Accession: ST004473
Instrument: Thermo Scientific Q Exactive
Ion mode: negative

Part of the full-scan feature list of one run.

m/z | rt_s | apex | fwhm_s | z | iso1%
510.016 | 1041 | 1.7e5 | 24 | - | -
751.969 | 1042 | 2.4e5 | 5 | - | -
607.973 | 1042 | 2.2e5 | 8 | - | -
404.998 | 1042 | 2.0e5 | 9 | - | -
225.027 | 1042 | 2.0e5 | 14 | - | -
199.170 | 1042 | 1.8e5 | 7 | - | -
141.048 | 1042 | 1.8e5 | 19 | - | -
905.986 | 1042 | 7.6e4 | 3 | - | -
99.038 | 1042 | 2.8e5 | 12 | - | -
122.033 | 1042 | 1.8e5 | 6 | - | -
486.006 | 1043 | 2.4e5 | 10 | - | -
151.061 | 1043 | 2.3e5 | 10 | - | -
525.469 | 1044 | 3.5e5 | 3 | - | -
592.977 | 1044 | 2.8e5 | 11 | - | -
857.445 | 1044 | 2.4e5 | 13 | - | -
389.006 | 1044 | 2.3e5 | 8 | - | -
541.966 | 1044 | 2.1e5 | 12 | - | -
586.482 | 1044 | 1.6e5 | 3 | - | -
950.928 | 1044 | 4.1e5 | 4 | - | -
265.017 | 1044 | 4.0e5 | 26 | - | -
714.956 | 1044 | 3.5e5 | 12 | - | -
587.977 | 1044 | 3.3e5 | 12 | - | -
594.961 | 1044 | 3.2e5 | 16 | - | -
692.974 | 1044 | 3.2e5 | 13 | - | -
183.014 | 1044 | 3.2e5 | 7 | - | -
599.456 | 1044 | 3.1e5 | 14 | - | -
823.985 | 1044 | 2.2e5 | 8 | - | -
396.972 | 1044 | 2.1e5 | 6 | - | -
340.990 | 1044 | 2.0e5 | 6 | - | -
753.937 | 1044 | 1.5e5 | 3 | - | -
143.071 | 1044 | 1.5e5 | 5 | - | -
934.953 | 1044 | 8.3e4 | 4 | - | -
710.982 | 1045 | 4.1e5 | 10 | - | -
469.357 | 1045 | 4.0e5 | 3 | - | -
536.948 | 1045 | 3.1e5 | 15 | - | -
534.981 | 1045 | 2.9e5 | 6 | - | -
905.010 | 1045 | 2.8e5 | 8 | - | -
633.979 | 1045 | 2.3e5 | 6 | - | -
210.000 | 1045 | 1.8e5 | 7 | - | -
604.515 | 1045 | 1.7e5 | 4 | - | -
140.980 | 1045 | 1.7e5 | 4 | - | -
171.027 | 1045 | 1.4e5 | 7 | - | -
628.966 | 1045 | 3.2e5 | 15 | - | -
781.001 | 1045 | 3.1e5 | 7 | - | -
511.026 | 1045 | 2.9e5 | 10 | - | -
705.986 | 1045 | 2.6e5 | 14 | - | -
551.448 | 1045 | 2.2e5 | 7 | - | -
493.492 | 1045 | 2.2e5 | 11 | - | -
677.495 | 1045 | 2.1e5 | 10 | - | -
551.975 | 1045 | 2.0e5 | 13 | - | -
811.978 | 1045 | 1.8e5 | 7 | - | -
701.023 | 1045 | 1.8e5 | 7 | - | -
427.301 | 1045 | 1.7e5 | 17 | - | -
141.052 | 1045 | 1.4e5 | 6 | - | -
575.434 | 1045 | 7.8e4 | 4 | - | -
534.994 | 1046 | 3.9e5 | 8 | - | -
563.013 | 1046 | 3.9e5 | 9 | - | -
513.489 | 1046 | 3.8e5 | 10 | - | -
472.037 | 1046 | 3.0e5 | 6 | - | -
604.957 | 1046 | 2.7e5 | 7 | - | -
770.948 | 1046 | 1.8e5 | 5 | - | -
642.981 | 1046 | 1.7e5 | 11 | - | -
857.936 | 1046 | 1.7e5 | 3 | - | -
566.971 | 1046 | 1.7e5 | 7 | - | -
157.087 | 1046 | 1.3e5 | 7 | - | -
574.553 | 1046 | 8.5e4 | 3 | - | -
587.963 | 1046 | 3.8e5 | 2 | - | -
554.015 | 1046 | 3.3e5 | 12 | - | -
390.034 | 1046 | 3.1e5 | 14 | - | -
956.488 | 1046 | 3.1e5 | 6 | - | -
82.003 | 1046 | 2.7e5 | 4 | - | -
715.982 | 1046 | 2.4e5 | 6 | - | -
741.982 | 1046 | 2.0e5 | 4 | - | -
824.961 | 1046 | 1.9e5 | 10 | - | -
582.968 | 1046 | 1.9e5 | 12 | - | -
898.933 | 1046 | 1.8e5 | 3 | - | -
816.934 | 1046 | 7.9e4 | 5 | - | -
886.466 | 1047 | 4.2e5 | 10 | - | -
308.031 | 1047 | 3.3e5 | 11 | - | -
710.968 | 1047 | 3.3e5 | 10 | 2 | 72
838.043 | 1047 | 3.1e5 | 7 | - | -
741.956 | 1047 | 3.1e5 | 15 | - | -
83.025 | 1047 | 2.6e5 | 3 | - | -
968.468 | 1047 | 2.6e5 | 4 | - | -
746.987 | 1047 | 2.5e5 | 17 | - | -
262.877 | 1047 | 2.4e5 | 6 | - | -
730.477 | 1047 | 2.4e5 | 8 | - | -
602.976 | 1047 | 2.2e5 | 4 | - | -
362.982 | 1047 | 1.8e5 | 6 | - | -
646.019 | 1047 | 1.5e5 | 4 | - | -
136.991 | 1047 | 8.2e4 | 4 | - | -
731.013 | 1048 | 4.1e5 | 20 | - | -
938.947 | 1048 | 3.6e5 | 14 | - | -
345.222 | 1048 | 2.9e5 | 10 | - | -
722.949 | 1048 | 2.7e5 | 7 | - | -
697.956 | 1048 | 1.9e5 | 6 | - | -
493.341 | 1048 | 9.6e4 | 4 | - | -
537.016 | 1048 | 3.5e5 | 11 | - | -
927.467 | 1048 | 3.4e5 | 10 | - | -
799.047 | 1048 | 3.0e5 | 6 | - | -
